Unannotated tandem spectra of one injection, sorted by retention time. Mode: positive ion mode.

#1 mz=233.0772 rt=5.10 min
m/z:
115.078 204.114 133.104 191.071 197.108 217.124 229.039
norm. int.:
100 76 53 49 38 35 23

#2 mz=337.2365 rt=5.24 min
m/z:
335.191 244.130 258.030 335.221 129.101 86.098 249.121 272.211 237.893
norm. int.:
100 78 47 44 40 27 25 25 12

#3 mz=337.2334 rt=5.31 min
m/z:
337.235 142.950 143.960 315.063 280.166 171.147 335.323 255.063 295.204
norm. int.:
100 21 18 12 11 8 7 5 3

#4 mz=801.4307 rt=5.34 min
m/z:
229.154 335.148 439.290 363.159 573.272 211.148 801.436 230.058 324.229 414.263 360.154 607.329 430.130 231.156 618.787 268.079 489.152 415.254 348.857 542.241 473.279 575.252 318.185 630.080 282.888 389.178 431.202 629.289 798.310 293.106 799.496 735.084 389.869 397.192 565.006 574.315
norm. int.:
100 57 35 29 29 26 24 23 23 19 18 18 17 16 16 15 15 14 13 13 13 13 12 12 12 12 11 11 11 10 10 10 9 9 7 7

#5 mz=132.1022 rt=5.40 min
m/z:
132.102 86.092
norm. int.:
100 30

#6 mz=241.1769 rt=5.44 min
m/z:
241.179 211.085 182.161 185.155 156.017
norm. int.:
100 12 9 8 7

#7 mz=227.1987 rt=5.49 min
m/z:
227.195 191.180 81.066 110.106 183.112 128.961 212.108 131.147
norm. int.:
100 38 14 14 11 11 10 5

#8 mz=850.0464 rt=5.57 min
m/z:
807.992 850.050 416.106 676.036 248.917 808.891 391.933 523.969 793.140 741.496 182.957 809.021 152.063 696.959 521.957 451.947 379.174 524.955 628.663 221.935 305.132 390.950 299.249 675.972 758.095 266.986 436.257 411.932 446.827 247.931 449.886 225.924 395.692 810.010 833.011 358.802
norm. int.:
100 39 27 27 27 26 26 25 24 22 21 20 18 18 17 16 15 15 15 14 14 14 13 12 12 12 12 11 11 10 10 10 9 9 9 9

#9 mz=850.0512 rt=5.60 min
m/z:
807.987 850.062 319.922 299.182 227.926 809.022 563.963 466.736 635.953 543.967 572.352 636.215 675.941 237.103 411.304 264.141 339.905 294.212 248.914 461.155 515.396 543.993 675.992 289.936 299.925 485.346 586.975 608.489 298.910 655.972 835.994 523.948 543.931 592.898 808.958 582.270
norm. int.:
100 46 23 19 17 16 15 14 13 13 13 13 12 12 12 12 11 11 10 10 10 10 9 9 9 9 8 8 8 8 8 8 8 8 7 7

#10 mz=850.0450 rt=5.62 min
m/z:
807.996 850.052 675.976 189.092 539.315 285.129 339.257 807.853 248.913 655.960 809.005 809.996 497.993 227.918 107.054 401.131 497.310 698.081 405.938 246.918 495.184 808.952 227.004 523.937 544.950 212.088 302.191 564.056 675.859 359.933 518.073 847.367 486.739 337.940 625.321 676.995
norm. int.:
100 28 25 21 20 20 20 19 18 17 17 17 16 14 14 13 13 13 12 12 12 12 12 12 12 12 11 11 11 11 11 11 10 10 10 10

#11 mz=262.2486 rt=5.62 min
m/z:
262.249 220.113 220.144 129.055 138.989 134.963 233.151 117.963
norm. int.:
100 18 16 15 12 12 9 6

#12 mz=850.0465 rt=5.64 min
m/z:
807.995 850.048 675.987 809.002 250.907 723.218 225.919 500.005 655.986 240.859 388.964 437.817 235.973 245.929 348.972 248.919 360.190 319.936 437.182 442.156 227.941 481.150 472.929 523.951 683.311 803.315 639.036 790.995 183.946 810.025 542.168 366.224 808.951 813.216 693.998 620.016
norm. int.:
100 60 29 23 11 11 11 10 10 10 10 10 9 9 9 9 9 8 8 8 8 8 7 7 7 7 7 7 7 7 6 5 5 5 5 5

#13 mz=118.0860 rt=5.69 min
m/z:
118.085 118.054
norm. int.:
100 10

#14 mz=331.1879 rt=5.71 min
m/z:
331.191 150.056 244.140 251.203 315.233 297.247 276.160 200.113 253.214 171.104 234.130 312.123 230.863 327.905
norm. int.:
100 21 15 15 14 12 11 10 8 7 7 7 5 5

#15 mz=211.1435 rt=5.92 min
m/z:
211.140 183.146 152.020 165.142 155.106 194.112
norm. int.:
100 11 9 7 6 5

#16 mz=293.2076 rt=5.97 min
m/z:
293.206 277.191 291.155 197.127 203.108 221.111 291.197 249.216 165.058 209.187 277.156 233.123 179.100 134.829 222.117
norm. int.:
100 25 15 12 12 11 11 9 8 8 8 7 7 6 5

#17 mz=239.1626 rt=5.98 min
m/z:
239.163 142.949 117.090 139.092 209.088 215.938 162.116 231.045
norm. int.:
100 14 12 10 10 9 7 7

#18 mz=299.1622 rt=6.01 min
m/z:
299.163 280.204 231.063 84.080 281.220 297.243 257.243 177.168 201.124 85.100 243.176 225.860 173.090
norm. int.:
100 11 9 9 9 8 8 7 6 6 5 4 3

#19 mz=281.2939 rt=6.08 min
m/z:
281.294 235.072 263.197 102.970
norm. int.:
100 10 8 5

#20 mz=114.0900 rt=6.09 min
m/z:
114.092 90.948
norm. int.:
100 20

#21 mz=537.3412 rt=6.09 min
m/z:
537.342 530.325 243.107 425.206 361.238 142.941 495.017 111.119 219.097 216.097 179.064 228.919 242.286 502.168 426.258 261.108 535.309
norm. int.:
100 14 12 12 11 10 10 9 9 9 8 8 7 7 7 6 3

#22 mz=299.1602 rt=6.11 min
m/z:
257.242 264.229 155.101 203.170 217.155 253.206 164.156 221.076 198.865
norm. int.:
100 65 56 53 53 51 46 36 35

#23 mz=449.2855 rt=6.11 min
m/z:
362.182 254.814 235.163 186.084 230.863 387.096 214.006 365.147 230.108 235.090 347.206 350.103 389.018 282.837 433.126
norm. int.:
100 96 84 73 73 73 64 63 59 56 56 56 55 47 40

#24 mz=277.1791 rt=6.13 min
m/z:
221.121 105.074 161.094 179.102 212.911 232.892 258.255 149.056 244.129 119.074 257.035 235.176 183.123 128.112 159.075 167.087 202.115 197.128 230.919 207.111 151.047 159.106 217.864 177.097 83.053
norm. int.:
100 57 53 47 37 35 35 34 32 32 29 28 27 26 25 24 23 19 19 18 17 17 17 17 16

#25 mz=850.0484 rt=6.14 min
m/z:
807.985 675.971 850.049 808.967 391.932 807.859 196.131 451.920 847.974 516.097 299.922 244.127 255.922 574.019 344.815 300.915 459.914 541.956 812.078 312.114 616.145 414.916 579.241 847.543 655.987 780.242 603.930 223.099 809.028 359.938 816.881 328.977 694.025 370.959 473.280 563.897
norm. int.:
100 42 31 27 24 22 21 20 17 16 16 15 14 14 14 13 13 13 12 12 12 12 12 12 12 12 11 10 10 10 10 10 10 10 9 9

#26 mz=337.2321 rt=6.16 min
m/z:
337.235 140.904 137.121 223.940 321.090 259.237 162.092 334.062 309.294
norm. int.:
100 10 10 10 10 10 7 5 4

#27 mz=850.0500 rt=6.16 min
m/z:
807.997 808.996 850.056 212.918 811.318 655.435 675.999 297.926 563.963 246.918 678.913 563.838 289.096 387.071 481.205 810.005 343.181 258.923 355.969 765.899 624.084 767.471 807.862 810.372 295.092 807.912 815.342 330.952 230.909 523.939 812.112 543.981 755.171 654.235 227.921 776.321
norm. int.:
100 45 29 23 19 15 15 15 15 13 11 11 11 11 10 10 10 10 10 10 9 9 9 9 9 9 9 8 8 8 8 7 7 7 6 6

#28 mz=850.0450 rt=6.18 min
m/z:
808.012 809.001 655.976 236.959 83.019 675.948 329.975 697.001 298.179 225.936 676.006 431.968 244.935 303.010 809.966 544.978 221.951 788.974 479.315 523.958 809.924 151.946 227.918 436.928 563.974 481.981 371.976 469.958 247.933 523.372 569.076 454.256 449.952 618.883 806.985 319.931
norm. int.:
100 29 27 27 20 20 20 19 18 18 17 17 17 16 16 15 15 15 13 13 13 12 12 12 12 12 11 11 11 11 10 10 9 9 9 8

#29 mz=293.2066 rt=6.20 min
m/z:
293.207 90.979 288.898 206.072 259.163 245.177 249.188
norm. int.:
100 17 17 17 12 10 6

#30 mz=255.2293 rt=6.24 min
m/z:
212.991 219.184 123.123 253.123 163.155 239.199 83.055
norm. int.:
100 85 79 41 34 30 12

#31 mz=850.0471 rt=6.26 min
m/z:
808.007 809.000 807.908 299.928 850.039 230.111 471.944 234.960 542.861 361.897 389.990 584.951 140.066 399.953 319.913 339.941 258.968 659.968 675.928 693.970 527.088 195.045 300.980 366.883 550.802 701.015 474.222 655.950 246.928 790.504 600.603 521.967 613.967 245.943 416.730 566.052
norm. int.:
100 17 15 14 11 9 9 8 8 8 7 7 7 7 7 6 6 6 6 6 6 6 6 5 5 5 5 5 5 5 5 5 5 4 4 4

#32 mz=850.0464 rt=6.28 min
m/z:
807.990 808.001 850.050 809.002 451.888 460.971 228.857 810.547 412.165 627.904 543.961 235.972 241.093 319.940 419.962 471.966 237.074 675.954 285.181 351.971 439.983 807.824 99.944 320.920 694.951 655.954 809.974 666.151 675.851 671.283 317.939 195.059 351.254 357.936 491.353 348.166
norm. int.:
100 96 44 30 24 22 17 16 15 15 15 14 14 14 14 14 13 13 13 13 13 13 12 12 12 12 12 11 11 11 11 10 9 9 9 9

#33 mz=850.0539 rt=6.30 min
m/z:
807.997 563.968 850.052 809.004 431.933 303.188 299.931 449.986 675.996 233.127 501.002 624.307 359.940 592.732 696.999 319.911 460.985 807.871 790.424 301.094 348.977 440.253 696.823 655.980 807.830 164.931 452.947 273.140 435.163 543.946 655.917 176.969 778.672 595.136 558.912 272.243
norm. int.:
100 36 34 27 24 24 18 17 17 16 13 13 13 13 13 13 13 13 12 12 12 12 12 11 11 11 11 10 10 10 10 10 10 9 8 8

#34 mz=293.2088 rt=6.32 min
m/z:
293.211 291.097 237.145 102.054 291.212
norm. int.:
100 15 11 10 6

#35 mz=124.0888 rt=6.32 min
m/z:
124.085 123.083 124.052 123.063
norm. int.:
100 33 21 13

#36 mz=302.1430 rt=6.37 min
m/z:
167.140 157.118 265.255 141.166 247.247 166.173 283.264 130.080 185.162 115.080 218.125 213.184 285.222 300.186 139.110 199.175 168.148 242.994 258.999 191.171 171.123 266.245
norm. int.:
100 82 74 71 71 70 70 64 61 56 54 47 47 47 45 41 40 36 35 34 21 16

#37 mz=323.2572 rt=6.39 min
m/z:
321.200 165.023 205.085 197.204 321.725 265.250
norm. int.:
100 51 49 42 38 16

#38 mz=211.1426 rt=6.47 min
m/z:
211.140 195.112 183.130 183.154 167.163 194.119 183.108 131.969
norm. int.:
100 8 8 8 7 5 3 2

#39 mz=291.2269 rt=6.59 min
m/z:
291.224 289.153 132.104 237.232 164.930 263.789 231.257
norm. int.:
100 49 22 18 17 7 4

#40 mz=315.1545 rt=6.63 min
m/z:
315.158 299.258 257.149 259.125 229.093 135.124 313.234 237.186 299.208 268.981 77.022 245.070 198.855
norm. int.:
100 37 30 22 22 19 17 16 16 16 14 13 10

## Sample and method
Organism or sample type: Staphylococcus epidermidis
Mass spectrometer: maXis
Setting: healthy human skin isolate
Medium: Tryptic Soy Broth
Extract: methanol
Material: bacterial culture supernatant extract
Data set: Staphylococcus healthy skin isolates
Repository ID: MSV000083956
